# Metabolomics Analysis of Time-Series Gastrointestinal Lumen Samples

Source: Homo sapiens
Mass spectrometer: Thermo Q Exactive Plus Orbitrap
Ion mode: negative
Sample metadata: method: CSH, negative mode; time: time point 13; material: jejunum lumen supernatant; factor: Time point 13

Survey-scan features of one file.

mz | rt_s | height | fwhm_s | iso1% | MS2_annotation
463.327 | 295 | 3.1e6 | 6 | - |
358.150 | 295 | 1.2e6 | 6 | - |
293.175 | 295 | 1.2e6 | 6 | 19 |
491.358 | 296 | 2.4e6 | 7 | - |
212.016 | 301 | 1.4e6 | 5 | - |
212.020 | 302 | 1.2e6 | 4 | - |
212.083 | 304 | 2.5e6 | 2 | - |
831.535 | 304 | 1.3e6 | 5 | - |
212.014 | 304 | 1.2e6 | 5 | - |
212.086 | 306 | 1.9e6 | 249 | - |
749.532 | 306 | 7.4e7 | 4 | 45 |
463.327 | 306 | 1.8e6 | 7 | 36 |
775.595 | 307 | 1.0e7 | 3 | 46 | C40H81N2O6P [M+CH3COO]-
505.373 | 307 | 7.6e6 | 7 | 35 |
491.358 | 307 | 3.2e6 | 7 | 31 |
761.580 | 307 | 1.2e6 | 3 | 38 |
377.271 | 307 | 2.1e6 | 9 | 24 |
212.131 | 307 | 1.6e6 | 33 | 9 |
367.357 | 308 | 1.1e7 | 4 | 28 |
141.015 | 309 | 7.8e6 | 9 | - |
141.015 | 311 | 7.5e6 | 3 | - |
212.020 | 311 | 1.0e6 | 5 | - |
141.015 | 314 | 7.4e6 | 5 | - |
232.923 | 314 | 1.0e6 | 16 | - |
212.014 | 317 | 1.1e6 | 3 | - |
141.015 | 319 | 7.3e6 | 3 | - |
878.601 | 319 | 1.4e6 | 4 | 56 | C46H89NO12S [M-H]-
778.559 | 321 | 1.1e6 | 3 | 46 |
481.329 | 322 | 9.7e5 | 15 | 34 |
798.600 | 322 | 1.7e6 | 3 | 60 | C45H85NO8P-
141.015 | 323 | 8.2e6 | 3 | - |
491.358 | 323 | 2.7e6 | 6 | - |
505.374 | 324 | 9.4e6 | 6 | 38 |
463.327 | 324 | 1.8e6 | 6 | 32 |
212.127 | 324 | 1.3e6 | 6 | - |
212.015 | 324 | 1.2e6 | 3 | - |
141.015 | 325 | 8.1e6 | 2 | - |
492.361 | 327 | 1.1e6 | 6 | - |
212.128 | 329 | 1.0e6 | 2 | - |
473.398 | 331 | 7.2e7 | 4 | 35 | C31H53O3-
509.375 | 331 | 1.1e7 | 4 | 34 |
519.404 | 331 | 7.0e6 | 4 | 37 | C32H55O5-
947.805 | 331 | 1.2e6 | 3 | 49 |
381.372 | 331 | 1.1e6 | 4 | 26 |
212.020 | 331 | 1.0e6 | 3 | - |
431.388 | 331 | 2.2e6 | 4 | 33 |
141.015 | 333 | 7.9e6 | 8 | - |
818.590 | 333 | 1.1e6 | 5 | - |
892.617 | 335 | 1.3e6 | 4 | 51 | C47H91NO12S [M-H]-
212.016 | 336 | 1.5e6 | 6 | - |
141.015 | 337 | 7.8e6 | 3 | - |
141.015 | 339 | 7.2e6 | 2 | - |
572.480 | 341 | 3.6e6 | 4 | 40 |
596.525 | 341 | 1.5e6 | 4 | 39 | Cer 34:1;O2, C34H67NO3 [M+CH3COO]-
212.133 | 342 | 1.3e6 | 8 | - |
141.015 | 343 | 7.8e6 | 4 | - |
212.130 | 343 | 1.4e6 | 7 | - |
141.015 | 348 | 7.7e6 | 5 | - |
563.340 | 349 | 2.3e6 | 4 | 43 |
599.317 | 349 | 1.8e6 | 5 | 42 |
212.133 | 351 | 1.2e6 | 2 | - |
906.633 | 352 | 2.5e6 | 4 | 55 | C48H93NO12S [M-H]-
141.015 | 353 | 7.8e6 | 4 | - |
395.388 | 354 | 2.6e6 | 4 | 29 |
212.020 | 356 | 1.0e6 | 5 | - |
127.000 | 359 | 1.0e6 | 16 | - |
212.131 | 360 | 1.6e6 | 10 | 10 |
614.518 | 360 | 1.0e6 | 5 | - |
212.021 | 361 | 9.9e5 | 3 | - |
610.540 | 362 | 2.4e7 | 4 | 42 | Cer 35:1;O2, C35H69NO3 [M+CH3COO]-
586.495 | 362 | 1.5e7 | 5 | 38 |
141.015 | 362 | 9.0e6 | 10 | - |
596.524 | 362 | 8.3e6 | 4 | 40 | Cer 35:1;O2, C35H69NO3 [M+HCOO]-
613.514 | 362 | 3.0e6 | 5 | - |
550.518 | 362 | 2.1e6 | 4 | 40 |
830.635 | 362 | 2.0e6 | 5 | 49 | C44H85NO9 [M+CH3COO]-
770.613 | 362 | 1.2e6 | 5 | 49 | C44H85NO9 [M-H]-
505.374 | 362 | 3.0e6 | 7 | 34 |
491.358 | 363 | 1.0e6 | 7 | 45 |
212.018 | 364 | 1.6e6 | 42 | 10 |
806.590 | 366 | 1.7e6 | 4 | 47 |
212.129 | 369 | 1.5e6 | 5 | - |
127.000 | 370 | 1.1e6 | 6 | - |
141.015 | 370 | 8.4e6 | 2 | - |
127.000 | 375 | 1.1e6 | 4 | - |
718.538 | 378 | 5.1e6 | 5 | 46 | C39H78NO8P [M-H]-
212.131 | 378 | 1.5e6 | 16 | - |
214.079 | 378 | 1.0e6 | 434 | - |
212.015 | 380 | 1.2e6 | 2 | - |
141.015 | 381 | 8.6e6 | 3 | - |
212.018 | 382 | 1.4e6 | 5 | - |
212.127 | 383 | 1.1e6 | 2 | - |
127.000 | 383 | 1.0e6 | 2 | - |
546.544 | 383 | 2.0e6 | 4 | 34 |
127.000 | 385 | 9.8e5 | 4 | - |
212.014 | 386 | 1.2e6 | 4 | - |
127.000 | 386 | 1.0e6 | 3 | - |
141.015 | 387 | 9.0e6 | 5 | - |
212.127 | 387 | 1.0e6 | 2 | - |
127.000 | 389 | 1.1e6 | 2 | - |
212.018 | 390 | 1.4e6 | 5 | 10 |
212.128 | 392 | 1.4e6 | 3 | - |
127.000 | 394 | 1.0e6 | 7 | 4 |
141.015 | 394 | 8.9e6 | 6 | - |
212.017 | 396 | 1.5e6 | 2 | 9 |
212.128 | 396 | 1.2e6 | 2 | - |
212.020 | 398 | 1.2e6 | 11 | - |
212.127 | 400 | 1.1e6 | 4 | - |
212.015 | 400 | 1.1e6 | 3 | - |
212.133 | 402 | 1.1e6 | 2 | - |
212.133 | 405 | 1.2e6 | 2 | 12 |
141.015 | 406 | 9.5e6 | 4 | - |
212.020 | 406 | 1.1e6 | 1 | - |
141.015 | 406 | 9.4e6 | 2 | - |
127.000 | 409 | 1.2e6 | 5 | - |
127.000 | 410 | 1.2e6 | 7 | - |
529.461 | 411 | 5.1e7 | 4 | 37 |
565.438 | 411 | 3.5e6 | 5 | 40 |
212.133 | 412 | 1.1e6 | 9 | - |
212.127 | 413 | 1.1e6 | 5 | - |
141.015 | 413 | 9.9e6 | 6 | - |
212.131 | 418 | 1.5e6 | 7 | 11 |
658.566 | 418 | 1.1e6 | 4 | 39 |
212.020 | 418 | 1.3e6 | 6 | - |
127.000 | 421 | 1.3e6 | 8 | - |
141.015 | 421 | 1.1e7 | 3 | - |
212.133 | 425 | 1.3e6 | 9 | 12 |
212.127 | 426 | 1.0e6 | 8 | - |
141.015 | 428 | 1.1e7 | 2 | - |
127.000 | 429 | 1.3e6 | 4 | - |
527.445 | 429 | 1.5e6 | 4 | 40 | C35H59O3-
212.065 | 433 | 2.9e6 | 2 | - |
141.015 | 433 | 1.1e7 | 2 | - |
212.020 | 434 | 1.2e6 | 6 | - |
212.017 | 434 | 1.5e6 | 41 | - |
141.015 | 435 | 1.2e7 | 4 | - |
127.000 | 435 | 1.3e6 | 8 | - |
212.128 | 436 | 1.1e6 | 1 | - |
141.015 | 439 | 1.2e7 | 3 | - |
127.000 | 439 | 1.7e6 | 5 | - |
212.020 | 440 | 1.1e6 | 3 | - |
141.015 | 443 | 1.3e7 | 5 | - |
127.000 | 444 | 1.5e6 | 3 | - |
212.020 | 444 | 1.2e6 | 4 | - |
212.130 | 447 | 1.5e6 | 24 | - |
127.000 | 448 | 1.6e6 | 5 | - |
212.015 | 448 | 1.3e6 | 3 | - |
141.015 | 450 | 1.3e7 | 5 | - |
141.015 | 452 | 1.4e7 | 4 | - |
127.000 | 453 | 1.6e6 | 5 | - |
212.134 | 455 | 1.1e6 | 7 | - |
212.127 | 455 | 9.8e5 | 2 | - |
141.015 | 456 | 1.4e7 | 3 | - |
212.020 | 458 | 1.3e6 | 7 | - |
141.015 | 459 | 1.4e7 | 3 | - |
127.000 | 460 | 1.7e6 | 6 | - |
212.133 | 461 | 1.0e6 | 2 | - |
141.015 | 463 | 1.5e7 | 5 | - |
141.015 | 465 | 1.5e7 | 3 | - |
212.133 | 467 | 1.1e6 | 3 | 11 |
212.016 | 468 | 1.5e6 | 7 | - |
141.015 | 469 | 1.6e7 | 2 | - |
212.130 | 470 | 1.4e6 | 6 | - |
127.000 | 472 | 1.9e6 | 18 | - |
212.133 | 474 | 1.2e6 | 7 | - |
212.018 | 475 | 1.5e6 | 5 | - |
212.127 | 475 | 9.9e5 | 5 | - |
212.083 | 475 | 2.9e6 | 8 | 8 |
141.015 | 477 | 1.7e7 | 8 | - |
212.133 | 479 | 1.1e6 | 2 | - |
141.015 | 480 | 1.7e7 | 3 | - |
212.015 | 480 | 1.1e6 | 3 | - |
212.130 | 483 | 1.6e6 | 7 | - |
141.015 | 483 | 1.7e7 | 3 | - |
212.017 | 483 | 1.5e6 | 5 | - |
158.974 | 484 | 1.8e6 | 267 | 5 |
212.020 | 484 | 1.2e6 | 6 | - |
141.015 | 486 | 1.7e7 | 4 | - |
212.020 | 487 | 9.8e5 | 1 | - |
127.000 | 488 | 2.1e6 | 10 | - |
141.015 | 490 | 1.8e7 | 3 | - |
659.537 | 492 | 1.2e6 | 6 | 47 |
212.019 | 493 | 1.3e6 | 2 | - |
141.015 | 493 | 1.8e7 | 5 | - |
683.582 | 493 | 3.0e6 | 5 | 46 |
212.133 | 493 | 1.2e6 | 3 | - |
212.016 | 494 | 1.6e6 | 10 | - |
212.130 | 495 | 1.5e6 | 13 | - |
127.000 | 496 | 2.3e6 | 8 | - |
127.000 | 503 | 2.3e6 | 8 | - |
212.083 | 507 | 2.8e6 | 6 | - |
212.133 | 507 | 1.4e6 | 4 | - |
141.015 | 508 | 1.9e7 | 6 | - |
212.020 | 509 | 1.3e6 | 14 | - |
212.130 | 510 | 1.5e6 | 16 | 11 |
212.015 | 511 | 1.5e6 | 2 | - |
141.015 | 512 | 2.1e7 | 4 | - |
127.000 | 512 | 2.8e6 | 4 | - |
212.133 | 512 | 1.1e6 | 4 | - |
212.019 | 513 | 1.5e6 | 3 | - |
